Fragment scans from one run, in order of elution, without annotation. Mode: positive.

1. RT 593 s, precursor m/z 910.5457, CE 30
strong (>30%): 302.796
medium (5-30%): 141.927 187.917 313.788 393.922 583.919 768.060

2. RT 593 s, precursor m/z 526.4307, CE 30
strong (>30%): 89.060 210.832
medium (5-30%): 62.076 63.004 133.086 167.855 197.781 210.818 210.843 220.070 248.805 265.052 268.211 302.780 302.798 344.231

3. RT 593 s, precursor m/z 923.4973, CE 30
strong (>30%): 162.018 302.787 339.290 343.195 386.283 457.203 457.319 471.073 611.189 623.257 653.243 707.152 748.996
medium (5-30%): 89.019 424.696

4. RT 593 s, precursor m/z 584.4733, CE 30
strong (>30%): 89.060 94.023 133.086 302.787 356.937 375.209

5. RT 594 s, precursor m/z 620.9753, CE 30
strong (>30%): 215.003
medium (5-30%): 176.063 193.219 276.721 295.876 610.149

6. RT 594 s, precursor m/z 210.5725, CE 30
strong (>30%): 52.920 65.965 87.045 105.034 107.070 128.019 149.060 151.075 201.108

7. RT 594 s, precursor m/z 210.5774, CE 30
strong (>30%): 105.034 128.019 149.060
medium (5-30%): 123.081 181.801 199.976

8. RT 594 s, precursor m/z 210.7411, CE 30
strong (>30%): 105.034 128.019 149.060
medium (5-30%): 61.974 123.081 151.075

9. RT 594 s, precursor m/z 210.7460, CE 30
strong (>30%): 123.081 128.019 149.060 153.091
medium (5-30%): 53.055 140.122 151.075

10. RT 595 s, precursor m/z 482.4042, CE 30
strong (>30%): 66.880 89.060 94.086 133.086 138.972 229.916 302.782 302.802

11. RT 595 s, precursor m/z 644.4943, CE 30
strong (>30%): 89.060 133.086 153.987 302.785 302.805 316.693 341.868 455.734 565.619 594.096

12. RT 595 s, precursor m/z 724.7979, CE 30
strong (>30%): 184.073 302.790
medium (5-30%): 142.115 302.807 397.689 475.074 487.790 568.311 664.746 665.546 681.076

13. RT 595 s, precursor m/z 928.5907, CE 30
strong (>30%): 210.987 211.000 302.794
medium (5-30%): 91.032 104.907 139.881 161.085 199.858 211.008 299.236 463.209 586.066 602.893 603.917 639.112 701.189 785.816 799.336 874.169

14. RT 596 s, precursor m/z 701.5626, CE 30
strong (>30%): 184.073 384.325
medium (5-30%): 105.070 302.793 355.298 367.299 401.352
weak (<5%): 51.950 58.902 74.937 84.888 85.022 117.070 122.096 131.085 145.101 187.148 215.179 355.341 355.959 358.041 384.354 446.216 459.723

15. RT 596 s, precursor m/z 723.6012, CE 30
strong (>30%): 184.073 723.600
medium (5-30%): 77.923 237.200 302.786 551.623

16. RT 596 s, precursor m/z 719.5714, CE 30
strong (>30%): 184.073 210.776
medium (5-30%): 86.097 185.077 302.792
weak (<5%): 62.081 82.992 152.980 184.129 411.861 480.341 499.347

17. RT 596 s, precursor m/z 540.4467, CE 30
strong (>30%): 89.060 210.769 302.797
medium (5-30%): 68.982 124.135 133.086 210.755 305.940 313.257 396.471 460.402

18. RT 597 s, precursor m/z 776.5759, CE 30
strong (>30%): 74.097 184.073 302.784 302.802 430.702
medium (5-30%): 62.051 84.891 108.965 169.010 373.099 503.165 576.707 582.415 741.189

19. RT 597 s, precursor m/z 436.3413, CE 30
strong (>30%): 302.791
medium (5-30%): 63.959 84.048 204.053 221.927 307.839 312.324 326.834 395.303

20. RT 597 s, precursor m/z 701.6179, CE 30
strong (>30%): 184.073 384.325
medium (5-30%): 117.070 131.085 302.783 355.298 367.300 401.352
weak (<5%): 105.070 122.096 169.161 187.149 192.888 241.900 302.804 365.311 513.896

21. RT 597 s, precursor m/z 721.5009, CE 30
strong (>30%): 55.911 184.073 222.900 238.147 240.016 401.286 516.977
medium (5-30%): 88.054

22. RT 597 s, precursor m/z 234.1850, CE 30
strong (>30%): 234.185
medium (5-30%): 73.029 80.981 84.994 162.143 188.092 217.107

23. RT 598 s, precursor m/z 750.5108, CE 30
strong (>30%): 184.073 302.796
medium (5-30%): 54.056 90.022 125.080 128.151 139.826 196.817 200.043 348.041 693.455 701.671

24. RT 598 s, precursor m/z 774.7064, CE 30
strong (>30%): 74.097 184.073 302.786
medium (5-30%): 78.057 230.088 279.892 323.253 334.756 337.037 341.227 347.992 377.226 384.326 433.505 544.766 558.807 748.180

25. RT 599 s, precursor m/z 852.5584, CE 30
strong (>30%): 302.790
medium (5-30%): 82.876 94.901 151.891 258.018 359.704 397.413 524.786 622.668 653.793 702.338

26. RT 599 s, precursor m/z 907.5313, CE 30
strong (>30%): 283.018 302.796
medium (5-30%): 69.038 102.884 129.088 184.073 302.779 318.119 368.852 396.013 482.712 522.329 552.582 622.066

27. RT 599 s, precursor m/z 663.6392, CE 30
strong (>30%): 302.797 381.383
medium (5-30%): 66.937 68.904 100.112 124.100 130.999 152.872 177.929 222.774 225.935 246.156 279.901 326.976 327.141 364.358 543.315 624.281

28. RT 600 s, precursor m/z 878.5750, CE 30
strong (>30%): 211.189
medium (5-30%): 62.059 85.088 138.064 147.061 247.960 302.783 302.801 308.728 370.863 380.059 468.830 532.793 674.171 690.596 727.716

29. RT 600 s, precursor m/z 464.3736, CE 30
strong (>30%): 211.170 211.185 302.795
medium (5-30%): 51.947 89.931 177.192 229.802 288.835 291.686 295.789 440.533 451.032

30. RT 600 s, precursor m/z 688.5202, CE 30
strong (>30%): 50.075 69.070 81.070 89.060 95.086 135.117 156.804 237.220 243.284 284.847 292.207 302.790 547.471 640.497

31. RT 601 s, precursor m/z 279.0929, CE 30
strong (>30%): 279.093
medium (5-30%): 50.941 67.072 87.099 126.003 138.029 149.023 176.903 177.146 205.888 218.829 246.954

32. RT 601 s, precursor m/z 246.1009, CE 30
strong (>30%): 84.960 214.000
medium (5-30%): 151.954 228.800

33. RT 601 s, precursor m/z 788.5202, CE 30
strong (>30%): 65.018 81.070 86.085 95.086 121.101 191.948 302.800 466.170 530.826 600.711 648.902 676.454

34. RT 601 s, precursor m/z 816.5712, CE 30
strong (>30%): 302.799 704.441
medium (5-30%): 77.014 111.939 189.049 339.289 361.746 489.580

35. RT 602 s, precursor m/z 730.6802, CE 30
strong (>30%): 184.073
weak (<5%): 86.097

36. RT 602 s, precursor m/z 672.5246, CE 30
strong (>30%): 55.086 89.060 95.979 104.100 133.086 179.068 296.784 302.781 302.800 336.980 403.348 643.504 643.956

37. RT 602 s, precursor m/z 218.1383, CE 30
strong (>30%): 60.930 151.075 159.065

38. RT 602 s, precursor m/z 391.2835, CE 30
strong (>30%): 149.023 211.759 211.772 211.786 302.786
medium (5-30%): 54.052 58.977 75.893 96.902 105.951 114.144 115.868 162.889 208.134 211.796 370.674

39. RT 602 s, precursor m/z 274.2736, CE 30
strong (>30%): 274.274
medium (5-30%): 215.002
weak (<5%): 60.940 144.956 214.991 259.915

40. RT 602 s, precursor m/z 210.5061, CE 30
strong (>30%): 59.050 79.068 87.045 107.070 149.060

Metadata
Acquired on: Thermo Q Exactive HF-X Orbitrap
Sample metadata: run type: pooled QC; method: data-dependent MS2, positive mode; material: Hep3B Cells; chromatography: Reversed phase; Thermo Accucore C30 (150 x 2.1mm,2.6um)
Title: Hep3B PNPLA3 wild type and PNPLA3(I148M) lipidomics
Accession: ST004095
